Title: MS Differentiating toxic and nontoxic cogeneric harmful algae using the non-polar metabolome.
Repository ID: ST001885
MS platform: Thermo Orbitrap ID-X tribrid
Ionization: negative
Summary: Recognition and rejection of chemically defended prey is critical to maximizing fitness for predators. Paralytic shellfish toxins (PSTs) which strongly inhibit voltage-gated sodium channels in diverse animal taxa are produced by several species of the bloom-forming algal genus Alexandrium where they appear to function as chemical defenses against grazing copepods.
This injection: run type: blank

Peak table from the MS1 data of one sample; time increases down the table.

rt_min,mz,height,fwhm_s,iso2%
9.35,551.542,4.2e4,7,-
9.35,755.033,4.1e4,16,-
9.36,356.998,6.6e4,16,-
9.36,336.993,6.5e4,26,-
9.36,843.027,5.0e4,17,-
9.36,595.038,4.7e4,46,-
9.36,577.011,4.7e4,62,-
9.36,319.001,4.6e4,6,-
9.36,347.013,4.4e4,22,-
9.36,265.011,4.3e4,11,-
9.37,783.027,4.8e4,51,-
9.37,535.002,4.6e4,38,-
9.37,769.050,4.4e4,9,-
9.38,481.463,5.6e4,31,-
9.38,787.040,4.1e4,7,-
9.38,779.015,4.0e4,18,-
9.39,458.989,6.1e4,23,-
9.39,298.996,5.9e4,16,-
9.39,761.024,4.9e4,47,-
9.39,186.999,4.1e4,23,-
9.39,707.033,4.1e4,3,-
9.39,603.008,4.1e4,21,-
9.40,339.008,5.7e4,7,-
9.40,247.000,5.3e4,44,-
9.40,319.001,4.9e4,7,-
9.40,439.416,4.7e4,11,-
9.40,483.045,4.6e4,54,-
9.40,425.006,4.0e4,14,-
9.40,663.026,6.0e4,55,-
9.40,545.006,5.1e4,47,-
9.40,400.985,4.7e4,6,-
9.40,805.030,4.2e4,18,-
9.40,497.005,4.1e4,73,-
9.40,224.996,4.1e4,30,-
9.41,320.998,8.4e4,203,-
9.41,715.039,7.1e4,46,-
9.41,331.002,6.5e4,26,-
9.41,453.432,6.2e4,26,-
9.41,527.016,6.0e4,14,-
9.41,613.012,5.2e4,7,-
9.41,369.035,5.2e4,21,-
9.41,699.027,5.1e4,31,-
9.41,703.040,4.8e4,18,-
9.41,420.992,4.4e4,8,-
9.41,214.994,4.4e4,25,-
9.41,490.825,4.4e4,13,-
9.41,681.036,4.3e4,5,-
9.41,687.046,4.2e4,5,-
9.42,661.030,7.2e4,7,-
9.42,401.005,6.4e4,11,-
9.42,531.027,5.3e4,17,-
9.42,264.991,4.9e4,15,-
9.42,705.036,4.8e4,14,-
9.43,697.048,7.2e4,40,-
9.43,609.017,5.1e4,54,-
9.43,280.985,4.9e4,26,-
9.43,341.145,4.3e4,14,-
9.44,759.045,5.2e4,59,-
9.44,515.052,4.4e4,32,-
9.44,481.013,4.3e4,26,-
9.45,380.999,4.9e4,58,-
9.45,665.004,4.6e4,6,-
9.45,286.993,4.5e4,22,-
9.45,262.994,4.4e4,8,-
9.46,509.495,5.1e4,22,-
9.46,629.060,4.7e4,26,-
9.46,421.011,4.7e4,29,-
9.46,379.020,4.6e4,69,-
9.46,673.050,4.4e4,5,-
9.46,366.983,4.1e4,36,-
9.46,577.047,4.0e4,5,-
9.47,368.999,7.1e4,38,-
9.47,747.045,7.1e4,17,-
9.47,751.020,6.4e4,53,-
9.47,467.448,6.1e4,33,-
9.47,254.987,6.1e4,38,-
9.47,779.051,5.5e4,46,-
9.47,593.042,5.4e4,33,-
9.47,426.982,5.1e4,27,-
9.47,591.027,4.6e4,32,-
9.47,565.556,4.6e4,22,-
9.47,617.004,4.5e4,14,-
9.47,741.055,4.4e4,33,-
9.47,310.996,4.4e4,5,-
9.47,170.944,4.2e4,23,-
9.47,365.024,4.2e4,11,-
9.47,611.013,4.1e4,3,-
9.47,232.985,4.1e4,11,-
9.47,439.002,4.1e4,18,-
9.48,661.068,6.8e4,46,-
9.48,305.023,6.0e4,67,-
9.48,605.004,5.9e4,53,-
9.48,351.008,5.8e4,14,-
9.48,362.969,5.2e4,9,-
9.48,252.991,4.8e4,37,-
9.48,789.056,4.7e4,64,-
9.48,248.996,4.6e4,20,-
9.48,723.063,4.4e4,3,-
9.48,495.479,4.3e4,17,-
9.48,649.010,4.3e4,9,-
9.48,767.053,4.2e4,15,-
9.49,197.963,9.8e4,20,-
9.49,376.985,7.6e4,28,-
9.49,316.986,5.9e4,66,-
9.49,503.015,5.7e4,30,-
9.49,394.976,5.6e4,22,-
9.49,793.030,4.8e4,66,-
9.49,797.042,4.7e4,22,-
9.49,388.985,4.7e4,84,-
9.49,811.021,4.5e4,23,-
9.49,827.033,4.4e4,12,-
9.50,541.031,4.6e4,32,-
9.50,697.011,4.6e4,28,-
9.50,485.025,4.4e4,10,-
9.50,245.003,4.3e4,20,-
9.51,1665.958,8.8e4,52,-
9.51,339.007,7.7e4,3,-
9.51,711.027,6.7e4,15,-
9.51,383.014,6.3e4,29,-
9.51,447.028,5.8e4,104,-
9.51,775.040,5.2e4,54,-
9.51,262.995,4.7e4,8,-
9.51,521.006,4.5e4,11,-
9.51,361.009,4.4e4,26,-
9.51,809.042,4.3e4,25,-
9.51,319.001,4.3e4,6,-
9.51,689.025,4.3e4,20,-
9.51,791.052,4.1e4,41,-
9.52,540.993,5.6e4,33,-
9.52,761.061,4.8e4,65,-
9.52,641.061,4.5e4,29,-
9.53,412.967,4.4e4,17,-
9.53,861.055,4.1e4,31,-
9.53,545.043,4.0e4,20,-
9.53,312.973,5.0e4,17,-
9.53,330.963,4.7e4,17,-
9.53,537.526,4.5e4,18,-
9.53,699.007,4.5e4,13,-
9.53,623.033,4.4e4,7,-
9.54,677.042,5.4e4,55,-
9.54,615.027,5.1e4,96,-
9.54,829.049,4.9e4,35,-
9.54,399.026,4.9e4,61,-
9.54,632.999,4.6e4,7,-
9.54,579.572,4.2e4,6,-
9.55,344.979,6.2e4,24,-
9.55,413.005,5.4e4,79,-
9.55,317.003,4.3e4,11,-
9.56,444.973,4.7e4,20,-
9.56,413.092,4.6e4,48,-
9.56,705.713,4.2e4,14,-
9.56,294.982,4.1e4,32,-
9.57,453.018,5.2e4,39,-
9.57,745.030,5.2e4,54,-
9.57,339.008,5.0e4,9,-
9.57,709.011,4.1e4,6,-
9.57,911.052,4.1e4,12,-
9.58,356.998,6.5e4,4,-
9.58,825.037,4.9e4,62,-
9.58,597.054,4.4e4,80,-
9.58,572.997,4.3e4,47,-
9.58,398.990,4.3e4,9,-
9.59,226.979,6.0e4,23,-
9.59,711.064,4.6e4,16,-
9.59,727.039,4.5e4,66,-
9.60,508.986,4.7e4,27,-
9.60,257.052,4.0e4,13,-
9.61,695.032,6.8e4,25,-
9.61,356.998,5.4e4,7,-
9.61,659.014,5.1e4,32,-
9.61,319.002,5.0e4,5,-
9.61,431.013,4.9e4,30,-
9.61,675.026,4.6e4,7,-
9.61,691.021,4.5e4,45,-
9.61,547.059,4.4e4,11,-
9.62,729.018,4.8e4,41,-
9.62,753.037,4.7e4,11,-
9.62,264.991,4.6e4,26,-
9.62,655.001,4.5e4,12,-
9.62,657.018,4.1e4,18,-
9.63,593.083,6.6e4,28,-
9.63,517.011,5.7e4,30,-
9.63,271.002,5.3e4,40,-
9.63,671.014,4.7e4,7,-
9.63,765.036,4.6e4,61,-
9.63,281.006,4.6e4,14,-
9.63,485.025,4.3e4,8,-
9.64,647.052,6.7e4,75,-
9.64,296.890,5.2e4,70,-
9.64,406.996,4.8e4,46,-
9.64,601.012,4.6e4,37,-
9.64,593.042,4.4e4,4,-
9.64,401.042,4.3e4,16,-
9.64,599.033,4.2e4,12,-
9.64,595.021,4.1e4,21,-
9.64,795.027,4.1e4,14,-
9.65,580.866,4.5e4,8,-
9.65,380.999,4.3e4,11,-
9.66,697.030,4.0e4,16,-
9.67,262.995,4.9e4,10,-
